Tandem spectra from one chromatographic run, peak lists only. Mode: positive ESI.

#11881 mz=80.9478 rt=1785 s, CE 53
|peak|Mass|Int.|
|---|---|---|
|1|53.9980|20|
|2|54.0343|100|
|3|62.8660|3|
|4|64.2975|3|

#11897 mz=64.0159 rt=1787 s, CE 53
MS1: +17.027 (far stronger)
|peak|Mass|Int.|
|---|---|---|
|1|51.7588|85|
|2|53.1502|90|
|3|53.9785|86|
|4|61.6197|100|

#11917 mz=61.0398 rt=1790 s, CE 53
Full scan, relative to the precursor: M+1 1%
|peak|Mass|Int.|
|---|---|---|
|1|61.0401|100|

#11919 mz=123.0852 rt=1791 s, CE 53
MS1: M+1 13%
|peak|Mass|Int.|
|---|---|---|
|1|62.0573|4|
|2|68.0576|6|
|3|69.9671|4|
|4|78.9260|4|
|5|80.0496|14|
|6|95.0607|5|
|7|95.0686|13|
|8|96.0450|10|
|9|96.0745|10|
|10|123.0859|100|

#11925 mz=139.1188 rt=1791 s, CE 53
|peak|Mass|Int.|
|---|---|---|
|1|65.9778|88|
|2|68.6363|100|
|3|128.5835|92|

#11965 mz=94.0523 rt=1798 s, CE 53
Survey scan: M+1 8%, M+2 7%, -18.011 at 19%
|peak|Mass|Int.|
|---|---|---|
|1|54.0343|93|
|2|59.3333|72|
|3|62.4122|73|
|4|84.6613|100|
|5|87.3736|83|

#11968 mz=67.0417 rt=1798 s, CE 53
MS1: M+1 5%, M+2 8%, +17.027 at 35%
|peak|Mass|Int.|
|---|---|---|
|1|51.3364|88|
|2|54.0847|83|
|3|56.9744|89|
|4|59.5913|90|
|5|67.0418|100|

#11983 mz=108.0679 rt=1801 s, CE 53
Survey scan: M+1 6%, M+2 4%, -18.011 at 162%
|peak|Mass|Int.|
|---|---|---|
|1|58.3583|79|
|2|71.1127|85|
|3|84.8601|91|
|4|92.4276|100|

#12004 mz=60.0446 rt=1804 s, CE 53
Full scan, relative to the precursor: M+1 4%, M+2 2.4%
|peak|Mass|Int.|
|---|---|---|
|1|52.7745|1|
|2|60.0448|100|

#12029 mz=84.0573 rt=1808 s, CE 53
|peak|Mass|Int.|
|---|---|---|
|1|56.0499|100|
|2|66.0257|29|

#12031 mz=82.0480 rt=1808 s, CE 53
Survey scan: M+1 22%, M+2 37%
|peak|Mass|Int.|
|---|---|---|
|1|74.5105|100|
|2|82.0488|97|

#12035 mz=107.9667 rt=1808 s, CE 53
|peak|Mass|Int.|
|---|---|---|
|1|54.9909|72|
|2|55.7114|88|
|3|58.5383|82|
|4|60.1031|76|
|5|81.9762|100|

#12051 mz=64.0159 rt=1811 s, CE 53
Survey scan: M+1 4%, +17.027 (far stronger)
|peak|Mass|Int.|
|---|---|---|
|1|50.1229|77|
|2|51.1786|75|
|3|51.7567|75|
|4|53.1373|79|
|5|53.3232|77|
|6|54.8461|69|
|7|56.9705|83|
|8|60.8753|69|
|9|64.0185|100|

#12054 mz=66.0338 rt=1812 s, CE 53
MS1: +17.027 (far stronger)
|peak|Mass|Int.|
|---|---|---|
|1|50.9500|7|
|2|66.0342|100|

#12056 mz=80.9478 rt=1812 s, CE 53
|peak|Mass|Int.|
|---|---|---|
|1|53.9979|16|
|2|54.0343|100|
|3|54.9824|4|
|4|57.0008|4|
|5|57.0441|4|
|6|71.9964|4|

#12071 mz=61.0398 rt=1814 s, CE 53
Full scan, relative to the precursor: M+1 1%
|peak|Mass|Int.|
|---|---|---|
|1|61.0401|100|

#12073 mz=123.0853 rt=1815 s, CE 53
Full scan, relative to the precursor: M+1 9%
|peak|Mass|Int.|
|---|---|---|
|1|68.0577|7|
|2|80.0498|11|
|3|95.0606|6|
|4|95.0687|8|
|5|96.0446|9|
|6|96.0744|11|
|7|123.0858|100|

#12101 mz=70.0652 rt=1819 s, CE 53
|peak|Mass|Int.|
|---|---|---|
|1|70.0655|100|

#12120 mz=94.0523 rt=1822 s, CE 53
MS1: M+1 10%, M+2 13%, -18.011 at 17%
|peak|Mass|Int.|
|---|---|---|
|1|54.0343|100|
|2|61.8482|56|
|3|73.9981|60|
|4|76.3036|55|
|5|82.5367|69|
|6|87.9996|52|

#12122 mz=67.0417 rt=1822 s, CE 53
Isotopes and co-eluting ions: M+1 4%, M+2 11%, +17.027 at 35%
|peak|Mass|Int.|
|---|---|---|
|1|51.8081|100|
|2|62.2213|98|

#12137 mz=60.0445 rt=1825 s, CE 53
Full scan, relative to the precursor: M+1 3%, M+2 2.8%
|peak|Mass|Int.|
|---|---|---|
|1|54.4861|1|
|2|55.1704|1|
|3|55.4995|1|
|4|56.7527|1|
|5|60.0448|100|

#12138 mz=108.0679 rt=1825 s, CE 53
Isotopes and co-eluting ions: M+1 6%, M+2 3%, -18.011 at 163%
|peak|Mass|Int.|
|---|---|---|
|1|50.9248|69|
|2|54.0256|81|
|3|55.2142|96|
|4|58.4735|83|
|5|74.8588|92|
|6|92.5422|100|
|7|102.2900|92|

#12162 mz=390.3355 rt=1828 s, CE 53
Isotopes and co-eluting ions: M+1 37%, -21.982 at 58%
|peak|Mass|Int.|
|---|---|---|
|1|50.6590|55|
|2|58.4843|63|
|3|67.0549|59|
|4|81.3526|70|
|5|103.2000|62|
|6|114.4790|76|
|7|154.3126|64|
|8|211.4319|73|
|9|337.4289|84|
|10|390.3353|100|

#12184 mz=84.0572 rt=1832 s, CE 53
|peak|Mass|Int.|
|---|---|---|
|1|50.9582|31|
|2|56.0500|100|

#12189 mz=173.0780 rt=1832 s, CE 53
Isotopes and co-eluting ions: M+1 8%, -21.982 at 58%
|peak|Mass|Int.|
|---|---|---|
|1|54.3707|38|
|2|71.3370|48|
|3|71.7391|43|
|4|71.8376|50|
|5|74.3722|43|
|6|76.2239|45|
|7|84.1123|47|
|8|86.0964|100|
|9|91.2163|54|
|10|91.9502|46|

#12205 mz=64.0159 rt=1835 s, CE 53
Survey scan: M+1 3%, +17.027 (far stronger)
|peak|Mass|Int.|
|---|---|---|
|1|64.0185|96|
|2|64.4554|100|

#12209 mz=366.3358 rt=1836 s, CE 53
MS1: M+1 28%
|peak|Mass|Int.|
|---|---|---|
|1|54.0722|47|
|2|62.8864|57|
|3|66.0889|51|
|4|66.9395|51|
|5|67.0546|100|
|6|101.1286|64|
|7|102.0863|55|
|8|104.9586|57|
|9|239.2638|64|
|10|264.7272|58|
|11|312.1810|77|
|12|315.9917|70|
|13|366.3352|88|

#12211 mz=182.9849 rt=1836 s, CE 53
|peak|Mass|Int.|
|---|---|---|
|1|53.3341|82|
|2|62.7423|82|
|3|84.5518|87|
|4|84.8260|86|
|5|91.9511|86|
|6|97.8619|100|
|7|103.1632|85|
|8|118.2173|92|
|9|136.0935|97|

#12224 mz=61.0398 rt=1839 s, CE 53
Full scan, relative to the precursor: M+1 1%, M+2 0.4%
|peak|Mass|Int.|
|---|---|---|
|1|57.6794|2|
|2|61.0401|100|

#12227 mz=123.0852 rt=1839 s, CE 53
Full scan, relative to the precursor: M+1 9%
|peak|Mass|Int.|
|---|---|---|
|1|78.0342|8|
|2|95.0608|7|
|3|95.0681|10|
|4|96.0748|10|
|5|123.0859|100|

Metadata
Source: Rattus norvegicus
Instrument: Thermo Q Exactive Orbitrap
Material: serum
Health: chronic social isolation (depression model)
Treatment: vehicle (saline)
Time: 3 weeks treatment
Sample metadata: group: Chronic social isolation; chromatography: HILIC; SeQuant ZIC-HILIC (150 x 2.1mm,5um)
Study: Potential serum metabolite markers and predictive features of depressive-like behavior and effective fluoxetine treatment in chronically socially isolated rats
